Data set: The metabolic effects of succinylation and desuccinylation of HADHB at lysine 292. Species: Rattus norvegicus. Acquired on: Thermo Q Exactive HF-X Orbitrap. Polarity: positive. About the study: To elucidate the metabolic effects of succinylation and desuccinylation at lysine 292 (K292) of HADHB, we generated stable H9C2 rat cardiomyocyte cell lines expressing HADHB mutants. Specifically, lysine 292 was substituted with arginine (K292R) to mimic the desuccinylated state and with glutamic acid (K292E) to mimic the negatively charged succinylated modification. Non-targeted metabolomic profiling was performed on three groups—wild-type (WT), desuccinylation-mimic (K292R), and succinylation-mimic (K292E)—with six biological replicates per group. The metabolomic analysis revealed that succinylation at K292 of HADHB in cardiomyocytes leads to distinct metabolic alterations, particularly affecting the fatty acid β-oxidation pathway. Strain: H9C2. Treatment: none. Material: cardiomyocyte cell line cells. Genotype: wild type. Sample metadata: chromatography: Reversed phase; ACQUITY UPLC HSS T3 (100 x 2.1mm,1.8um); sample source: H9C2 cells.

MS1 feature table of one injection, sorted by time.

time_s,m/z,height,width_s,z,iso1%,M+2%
64,125.107,9.6e5,5,-,-,-
64,112.076,9.4e5,5,-,-,-
64,215.127,8.2e5,7,-,-,-
64,96.045,8.0e5,7,-,-,-
65,129.102,6.8e6,5,-,-,-
65,487.177,4.9e6,4,-,-,-
65,282.048,3.5e6,5,-,-,-
65,324.033,2.0e6,4,-,-,-
65,220.009,2.0e6,7,-,-,-
65,386.034,1.7e6,7,-,-,-
65,256.081,1.6e6,3,-,-,-
65,205.086,1.2e6,7,-,-,-
65,149.096,1.1e6,8,-,-,-
65,167.118,9.5e5,6,-,-,-
65,177.164,9.0e5,6,-,-,-
66,140.068,7.6e6,5,-,-,-
66,445.121,5.7e6,7,-,-,-
66,260.197,5.4e6,5,-,-,-
66,195.065,5.0e6,9,-,-,-
66,88.040,3.8e6,9,-,-,-
66,199.169,3.6e6,8,-,-,-
66,97.029,3.4e6,8,-,-,-
66,129.091,3.4e6,8,-,-,-
66,223.064,3.2e6,8,-,-,-
66,99.081,3.1e6,6,-,-,-
66,202.181,2.5e6,4,-,-,-
66,275.027,2.4e6,5,-,-,-
66,150.027,2.4e6,8,-,-,-
66,164.137,2.4e6,8,-,-,-
66,89.060,2.3e6,8,-,-,-
66,282.010,2.3e6,7,-,-,-
66,128.071,2.2e6,8,-,-,-
66,369.351,2.1e6,8,-,-,-
66,280.211,2.0e6,3,-,-,-
66,331.002,1.8e6,10,-,-,-
66,83.050,1.6e6,8,-,-,-
66,198.097,1.4e6,8,-,-,-
66,111.092,1.4e6,8,-,-,-
66,111.044,1.3e6,7,-,-,-
66,113.096,1.1e6,6,-,-,-
66,127.087,1.1e6,4,-,-,-
66,123.081,1.1e6,8,-,-,-
66,115.095,9.1e5,7,-,-,-
66,255.232,8.5e5,5,-,-,-
66,145.050,1.0e7,13,-,-,-
66,101.060,7.9e6,8,-,-,-
66,136.022,7.0e6,9,-,-,-
66,85.029,6.6e6,7,-,-,-
66,194.022,5.9e6,4,-,-,-
66,197.041,5.8e6,5,-,-,-
66,233.041,5.7e6,3,-,-,-
66,329.004,5.5e6,8,-,-,-
66,212.113,5.5e6,3,-,-,-
66,153.127,4.7e6,8,-,-,-
66,79.022,4.5e6,5,-,-,-
66,151.112,4.1e6,8,-,-,-
66,99.045,4.1e6,9,-,-,-
66,117.102,3.7e6,8,-,-,-
66,337.028,3.6e6,5,-,-,-
66,95.086,3.6e6,8,-,-,-
66,81.070,3.6e6,8,-,-,-
66,158.154,3.5e6,8,-,-,-
66,111.117,3.2e6,8,-,-,-
66,143.107,3.1e6,8,-,-,-
66,371.101,3.0e6,7,-,-,-
66,137.132,2.9e6,8,-,-,-
66,224.128,2.8e6,6,-,-,-
66,258.095,2.7e6,4,-,-,-
66,127.112,2.7e6,8,-,-,-
66,141.091,2.5e6,8,-,-,-
66,164.042,2.5e6,8,-,-,-
66,157.122,2.4e6,7,-,-,-
66,316.998,1.9e6,3,-,-,-
66,181.049,1.7e6,8,-,-,-
66,93.070,1.6e6,8,-,-,-
66,145.122,1.3e6,7,-,-,-
66,254.999,1.3e6,5,-,-,-
66,142.123,1.1e6,5,-,-,-
66,161.096,1.1e6,5,-,-,-
66,151.097,9.9e5,8,-,-,-
66,195.123,9.2e5,7,-,-,-
67,172.040,1.1e7,5,-,-,-
67,382.866,9.4e6,2,-,-,-
67,278.881,3.3e6,8,-,-,-
67,240.926,3.1e6,8,-,-,-
67,355.070,2.4e6,8,-,-,-
67,313.981,2.3e6,3,-,-,-
67,502.827,2.2e6,3,-,-,-
67,110.060,2.1e6,8,-,-,-
67,269.074,1.8e6,4,-,-,-
67,238.442,1.7e6,5,-,-,-
67,201.052,1.7e6,5,-,-,-
67,119.085,1.5e6,6,-,-,-
68,200.766,1.1e7,2,-,-,-
68,192.033,8.5e6,3,-,-,-
68,96.042,5.5e6,3,-,-,-
69,240.449,1.0e7,5,-,-,-
69,147.594,8.5e6,4,-,-,-
69,686.095,9.9e6,4,-,-,-
69,635.141,9.2e6,3,-,-,-
